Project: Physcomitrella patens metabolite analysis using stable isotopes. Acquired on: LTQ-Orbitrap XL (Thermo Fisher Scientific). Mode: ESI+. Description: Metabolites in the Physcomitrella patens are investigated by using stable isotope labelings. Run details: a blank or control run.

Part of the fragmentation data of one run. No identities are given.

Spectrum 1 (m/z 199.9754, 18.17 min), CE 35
mass,rel_int
158.9797,999
74.0999,65
176.8882,36

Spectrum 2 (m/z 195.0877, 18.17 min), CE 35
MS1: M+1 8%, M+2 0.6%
mass,rel_int
139.0774,999
154.9800,927
138.1604,397
179.1275,91
178.1298,89
151.9808,65
111.1227,42
172.9127,40
160.1039,32
134.1717,26

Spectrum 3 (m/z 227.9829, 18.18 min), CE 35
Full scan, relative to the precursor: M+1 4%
mass,rel_int
187.0665,999
211.1098,22

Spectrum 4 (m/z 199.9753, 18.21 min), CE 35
mass,rel_int
158.9294,999
74.1709,56
176.9085,27
100.1317,22

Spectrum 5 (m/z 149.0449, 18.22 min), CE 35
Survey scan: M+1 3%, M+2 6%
mass,rel_int
133.0733,999
121.1586,29
130.9997,22

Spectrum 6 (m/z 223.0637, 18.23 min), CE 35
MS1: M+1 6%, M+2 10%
mass,rel_int
207.0855,999
209.0929,102
205.2625,58
208.1543,45
195.1634,41

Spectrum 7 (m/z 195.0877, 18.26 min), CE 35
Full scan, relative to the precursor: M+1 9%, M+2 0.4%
mass,rel_int
139.0431,999
154.9845,994
138.0866,322
178.1033,132
179.0555,52
172.9276,28
168.1502,27

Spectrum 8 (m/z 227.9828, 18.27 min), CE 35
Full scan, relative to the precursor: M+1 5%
mass,rel_int
187.0509,999
210.1631,30
211.1470,22

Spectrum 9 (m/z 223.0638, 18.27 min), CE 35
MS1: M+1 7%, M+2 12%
mass,rel_int
207.0697,999
209.1149,102
205.1283,49
195.1220,44
208.0029,37

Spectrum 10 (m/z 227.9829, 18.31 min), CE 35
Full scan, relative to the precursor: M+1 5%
mass,rel_int
187.0445,999
199.9548,26

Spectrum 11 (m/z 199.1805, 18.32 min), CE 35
mass,rel_int
157.9810,999
74.0949,486
100.1089,178
181.1201,165
153.1726,56
117.1428,49
184.0314,34
126.9809,31
163.1454,30

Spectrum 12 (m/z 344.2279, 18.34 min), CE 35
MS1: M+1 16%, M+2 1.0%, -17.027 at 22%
mass,rel_int
327.2250,999
328.2163,68

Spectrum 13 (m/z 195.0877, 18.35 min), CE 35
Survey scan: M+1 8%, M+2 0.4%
mass,rel_int
139.0843,999
155.0327,839
138.0755,303
178.1441,80
179.0933,68
173.0173,42
151.1986,27
89.1177,21

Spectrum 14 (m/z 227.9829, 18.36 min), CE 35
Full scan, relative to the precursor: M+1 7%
mass,rel_int
187.0120,999

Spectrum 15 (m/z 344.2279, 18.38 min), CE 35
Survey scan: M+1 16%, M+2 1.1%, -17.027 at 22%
mass,rel_int
327.1653,999
328.2116,70

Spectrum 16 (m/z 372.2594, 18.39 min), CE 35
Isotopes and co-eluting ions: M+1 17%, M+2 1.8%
mass,rel_int
327.2017,999
356.1888,35

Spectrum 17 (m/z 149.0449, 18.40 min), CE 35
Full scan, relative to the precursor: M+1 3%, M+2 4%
mass,rel_int
133.0543,999
120.9913,38

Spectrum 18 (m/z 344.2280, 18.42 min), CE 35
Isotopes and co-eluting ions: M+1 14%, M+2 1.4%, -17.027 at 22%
mass,rel_int
327.1564,999
328.2227,111
326.0894,20

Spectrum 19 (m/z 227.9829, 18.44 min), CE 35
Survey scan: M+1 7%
mass,rel_int
187.0290,999
210.2652,25

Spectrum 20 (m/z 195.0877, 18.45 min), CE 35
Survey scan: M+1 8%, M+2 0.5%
mass,rel_int
154.9671,999
138.0895,320
178.1732,53
179.2211,51
152.1317,35
151.1929,26
182.1716,25
111.1185,22

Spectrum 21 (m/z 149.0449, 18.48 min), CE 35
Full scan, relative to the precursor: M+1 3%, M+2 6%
mass,rel_int
133.0519,999
121.1134,44

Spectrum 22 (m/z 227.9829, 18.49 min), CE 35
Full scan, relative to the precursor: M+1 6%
mass,rel_int
186.9897,999
211.1755,27
210.1947,26

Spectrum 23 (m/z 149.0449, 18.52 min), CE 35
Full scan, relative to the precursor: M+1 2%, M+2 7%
mass,rel_int
133.0542,999
103.0323,43

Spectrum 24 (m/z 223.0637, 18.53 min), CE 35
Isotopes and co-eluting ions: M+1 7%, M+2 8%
mass,rel_int
207.0471,999
209.1387,111
208.0479,39
195.1503,22

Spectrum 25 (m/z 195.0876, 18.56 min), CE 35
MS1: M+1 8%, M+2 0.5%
mass,rel_int
139.0976,999
154.9338,969
138.1057,369
178.0444,76
179.1935,74
134.1422,28
139.8392,22
133.0235,21
89.0657,20
173.1357,20

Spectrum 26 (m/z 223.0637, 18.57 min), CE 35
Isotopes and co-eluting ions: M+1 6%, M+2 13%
mass,rel_int
207.0853,999
209.1197,101
205.0936,35
195.2080,34
208.1256,27

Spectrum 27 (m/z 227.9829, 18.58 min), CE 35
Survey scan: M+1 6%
mass,rel_int
186.9885,999
210.1942,31

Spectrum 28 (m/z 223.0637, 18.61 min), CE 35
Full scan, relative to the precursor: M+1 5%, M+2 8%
mass,rel_int
207.0338,999
209.0397,107
208.0566,43
205.2207,34
195.1348,26

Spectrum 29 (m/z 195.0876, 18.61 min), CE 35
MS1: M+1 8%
mass,rel_int
155.0242,999
139.0681,946
138.0394,296
178.1111,77
179.1905,50
152.1637,45
89.9957,24
172.8371,24
110.9832,20
151.1758,20

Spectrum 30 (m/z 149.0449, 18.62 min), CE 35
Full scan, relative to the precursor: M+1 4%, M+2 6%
mass,rel_int
133.0694,999
121.1238,36

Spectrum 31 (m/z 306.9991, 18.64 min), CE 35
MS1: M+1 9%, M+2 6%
mass,rel_int
265.9023,999
266.8855,135
265.2769,122
283.2422,61
289.0530,48
283.8831,38

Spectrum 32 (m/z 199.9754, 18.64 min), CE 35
mass,rel_int
158.9881,999
74.1544,74
176.8403,27
100.1716,24

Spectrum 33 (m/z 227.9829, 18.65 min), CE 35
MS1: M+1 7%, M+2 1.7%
mass,rel_int
187.0101,999
210.1341,21

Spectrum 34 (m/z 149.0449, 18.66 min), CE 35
mass,rel_int
133.0327,999
121.0551,45

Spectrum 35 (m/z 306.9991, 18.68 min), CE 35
mass,rel_int
265.9168,999
265.3068,176
267.0446,136
289.1720,28

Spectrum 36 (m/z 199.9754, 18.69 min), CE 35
mass,rel_int
158.9454,999
74.1033,63
100.1266,27
177.0030,24

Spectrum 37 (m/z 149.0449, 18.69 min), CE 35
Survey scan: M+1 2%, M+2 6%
mass,rel_int
133.0609,999
121.1413,33

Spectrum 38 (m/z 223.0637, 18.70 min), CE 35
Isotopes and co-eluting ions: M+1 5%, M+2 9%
mass,rel_int
207.0625,999
209.1114,115
205.1938,41
195.1742,35
207.9685,32

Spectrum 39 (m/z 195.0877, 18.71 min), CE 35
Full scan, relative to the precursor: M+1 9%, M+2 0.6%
mass,rel_int
155.0065,999
138.1791,397
178.0762,111
179.1555,85
173.0299,60
152.1593,52
151.1004,25

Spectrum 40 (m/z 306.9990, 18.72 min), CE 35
mass,rel_int
265.8466,999
266.9998,122
283.7126,62
289.0469,40
282.8442,24

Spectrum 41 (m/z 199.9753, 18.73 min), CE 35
mass,rel_int
158.9738,999
74.1028,68
176.8578,33
100.1338,32

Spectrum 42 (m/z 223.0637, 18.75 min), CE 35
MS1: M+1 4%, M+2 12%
mass,rel_int
207.0412,999
209.0629,112
205.1883,43
195.2000,34
207.9139,31

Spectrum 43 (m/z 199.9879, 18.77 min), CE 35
mass,rel_int
159.0172,999
74.0611,49
176.9016,41

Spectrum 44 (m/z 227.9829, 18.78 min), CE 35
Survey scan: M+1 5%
mass,rel_int
187.0542,999
210.2365,28
211.1223,25

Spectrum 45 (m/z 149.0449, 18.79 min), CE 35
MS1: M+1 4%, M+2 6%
mass,rel_int
133.0370,999
121.1492,49

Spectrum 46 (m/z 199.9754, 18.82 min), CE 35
mass,rel_int
158.9725,999
74.0991,75
176.8532,31

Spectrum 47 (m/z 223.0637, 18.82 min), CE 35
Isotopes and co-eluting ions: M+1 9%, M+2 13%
mass,rel_int
207.0594,999
209.0159,103
205.1325,56
195.1733,31
208.0384,25

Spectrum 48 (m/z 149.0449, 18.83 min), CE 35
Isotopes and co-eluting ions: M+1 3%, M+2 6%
mass,rel_int
133.0500,999

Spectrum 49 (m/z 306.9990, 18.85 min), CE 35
mass,rel_int
265.9182,999
267.0238,146
265.3117,126
289.0323,38

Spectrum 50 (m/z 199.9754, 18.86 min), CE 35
mass,rel_int
159.0118,999
176.9268,28

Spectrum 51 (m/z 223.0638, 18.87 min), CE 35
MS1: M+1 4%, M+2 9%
mass,rel_int
207.0504,999
209.0893,100
205.1875,49
195.1747,38
